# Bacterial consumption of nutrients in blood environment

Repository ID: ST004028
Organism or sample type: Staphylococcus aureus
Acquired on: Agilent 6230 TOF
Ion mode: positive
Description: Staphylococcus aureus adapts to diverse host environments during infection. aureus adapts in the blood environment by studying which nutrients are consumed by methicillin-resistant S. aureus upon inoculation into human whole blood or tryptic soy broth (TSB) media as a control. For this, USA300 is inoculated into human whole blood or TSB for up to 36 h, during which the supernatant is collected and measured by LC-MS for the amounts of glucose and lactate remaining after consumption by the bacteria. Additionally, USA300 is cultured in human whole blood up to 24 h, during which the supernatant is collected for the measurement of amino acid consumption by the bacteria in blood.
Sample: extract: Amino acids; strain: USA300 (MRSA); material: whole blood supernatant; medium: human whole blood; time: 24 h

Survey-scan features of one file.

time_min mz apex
6.48 413.327 6.8e3
6.50 169.087 1.0e4
6.51 385.295 9.7e3
6.51 566.211 6.3e3
6.53 152.070 2.2e4
6.53 498.224 1.7e4
6.53 922.798 1.3e4
6.53 1194.745 7.5e3
6.53 679.494 7.5e3
6.53 396.242 6.4e3
6.55 217.109 1.2e4
6.55 1058.772 1.1e4
6.55 990.785 1.1e4
6.55 532.222 8.5e3
6.55 457.351 7.7e3
6.55 532.384 7.5e3
6.56 141.088 9.7e3
6.56 464.232 7.4e3
6.56 322.186 6.5e3
6.58 837.468 2.8e4
6.58 430.244 1.5e4
6.58 854.812 1.4e4
6.58 1126.760 8.5e3
6.58 905.456 8.4e3
6.58 556.864 6.2e3
6.60 530.361 1.2e4
6.61 582.866 1.9e4
6.61 154.060 1.8e4
6.61 400.315 6.8e3
6.63 152.024 2.5e4
6.63 718.839 1.6e4
6.63 98.057 1.3e4
6.65 650.853 1.5e4
6.65 786.826 1.3e4
6.65 1142.732 6.8e3
6.66 170.035 9.2e3
6.70 490.294 1.6e4
6.70 1074.746 7.6e3
6.71 490.287 1.5e4
6.73 497.260 6.4e3
6.76 90.092 2.3e4
6.78 143.155 6.2e3
6.83 504.345 1.7e4
6.90 498.237 6.4e3
6.91 378.905 3.6e4
6.93 514.879 2.3e4
6.93 870.786 1.1e4
6.93 293.177 6.2e3
6.95 446.892 2.9e4
6.95 157.049 6.3e3
6.96 1006.759 8.2e3
6.98 598.840 1.3e4
6.98 498.228 1.2e4
6.98 905.455 7.8e3
6.98 244.929 7.3e3
7.00 397.228 8.5e3
7.00 322.186 6.6e3
7.01 837.468 2.7e4
7.01 785.457 1.7e4
7.01 506.210 9.0e3
7.01 853.441 7.4e3
7.05 150.022 6.6e3
7.10 116.072 1.4e4
7.10 1022.734 7.3e3
7.11 802.800 1.1e4
7.13 938.773 8.9e3
7.15 702.866 8.1e3
7.18 60.067 3.3e4
7.18 305.164 7.2e3
7.21 401.276 6.4e3
7.23 322.192 6.5e3
7.28 490.226 7.1e3
7.30 1090.719 6.7e3
7.31 1158.705 6.2e3
7.33 734.813 1.2e4
7.35 666.827 1.2e4
7.36 954.747 7.3e3
7.40 277.112 7.3e3
7.45 265.177 9.1e3
7.45 818.774 8.4e3
7.46 886.760 8.3e3
7.46 360.985 6.4e3
7.48 530.854 1.7e4
7.48 147.078 9.8e3
7.50 322.191 7.2e3
7.50 120.105 6.5e3
7.53 750.787 9.6e3
7.55 305.167 6.4e3
7.61 60.080 3.4e4
7.63 417.047 2.0e4
7.66 902.734 6.7e3
7.66 176.940 6.4e3
7.66 970.719 6.4e3
7.68 232.984 7.7e3
7.73 265.175 8.0e3
7.78 471.112 3.0e4
7.78 162.110 2.8e4
7.80 326.893 2.7e4
7.80 825.220 9.0e3
7.83 546.828 1.2e4
